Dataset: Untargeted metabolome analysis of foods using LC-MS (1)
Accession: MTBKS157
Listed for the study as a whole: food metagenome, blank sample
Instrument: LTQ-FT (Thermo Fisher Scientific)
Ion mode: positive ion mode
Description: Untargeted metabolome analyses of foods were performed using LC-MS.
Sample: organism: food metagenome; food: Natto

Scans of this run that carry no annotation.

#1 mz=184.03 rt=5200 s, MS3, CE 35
'165.981' '5'; '124.899' '48'; '104.068' '5'; '85.924' '100'; '70.779' '2'; '59.958' '9'

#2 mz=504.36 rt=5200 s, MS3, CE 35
'476.359' '8'; '445.349' '17'; '444.417' '12'; '443.764' '8'; '417.371' '43'; '416.717' '5'; '350.328' '10'; '337.463' '6'; '335.141' '5'; '332.823' '5'; '263.204' '100'; '245.237' '39'; '175.320' '5'; '154.975' '13'

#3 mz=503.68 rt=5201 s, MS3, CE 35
'476.365' '12'; '458.274' '2'; '445.403' '24'; '444.248' '100'; '417.340' '15'; '350.306' '3'; '302.367' '3'; '263.255' '45'; '245.359' '15'; '180.552' '3'; '172.605' '7'; '163.883' '5'; '162.890' '5'; '154.881' '8'

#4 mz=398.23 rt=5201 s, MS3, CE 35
'380.366' '30'; '370.154' '100'; '354.711' '1'; '353.145' '5'; '352.397' '10'; '286.096' '8'; '268.319' '50'; '251.274' '6'; '193.001' '3'; '172.102' '4'; '130.212' '4'; '128.695' '1'

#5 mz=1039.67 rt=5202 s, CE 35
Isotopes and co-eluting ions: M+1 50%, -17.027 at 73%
'1021.716' '95'; '1020.650' '72'; '926.742' '11'; '908.665' '17'; '889.495' '12'; '703.385' '10'; '686.439' '55'; '685.450' '100'; '679.480' '11'; '667.452' '13'; '534.459' '13'; '520.414' '96'; '502.514' '35'; '441.335' '13'

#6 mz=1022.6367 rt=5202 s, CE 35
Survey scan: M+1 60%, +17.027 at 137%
'1004.298' '87'; '986.755' '13'; '933.821' '14'; '891.036' '34'; '890.025' '35'; '885.968' '28'; '874.116' '12'; '848.052' '23'; '729.451' '23'; '685.276' '37'; '663.229' '100'; '622.096' '12'; '564.384' '31'; '522.471' '16'

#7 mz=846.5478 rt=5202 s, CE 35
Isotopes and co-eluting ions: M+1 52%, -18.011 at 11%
'828.743' '100'; '828.056' '27'; '812.706' '19'; '810.769' '23'; '809.375' '22'; '799.486' '23'; '796.699' '26'; '794.579' '26'; '728.618' '43'; '659.432' '19'; '650.055' '22'; '642.253' '21'; '574.499' '26'; '523.344' '25'

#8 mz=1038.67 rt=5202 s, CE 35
'1020.507' '100'; '1002.677' '26'; '925.504' '20'; '907.547' '44'; '889.827' '8'; '879.524' '9'; '810.602' '10'; '794.600' '8'; '685.437' '82'; '679.379' '10'; '667.592' '12'; '580.594' '8'; '570.460' '10'; '441.387' '8'

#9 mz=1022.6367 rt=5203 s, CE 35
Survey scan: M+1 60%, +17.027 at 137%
'1005.412' '100'; '993.682' '47'; '909.522' '46'; '892.354' '76'; '874.293' '15'; '778.402' '22'; '669.694' '27'; '664.846' '29'; '664.117' '29'; '604.871' '15'

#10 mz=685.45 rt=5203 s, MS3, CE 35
'526.728' '93'; '508.348' '88'; '395.740' '100'; '296.024' '85'

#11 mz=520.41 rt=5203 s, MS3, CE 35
'502.503' '100'; '379.969' '9'; '292.433' '3'; '183.987' '52'

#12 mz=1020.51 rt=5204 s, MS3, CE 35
'1002.647' '75'; '992.497' '31'; '903.842' '22'; '879.600' '27'; '861.603' '21'; '792.420' '66'; '758.651' '22'; '731.581' '36'; '685.551' '100'; '679.442' '41'; '667.535' '72'; '562.374' '46'; '544.119' '21'; '373.589' '22'
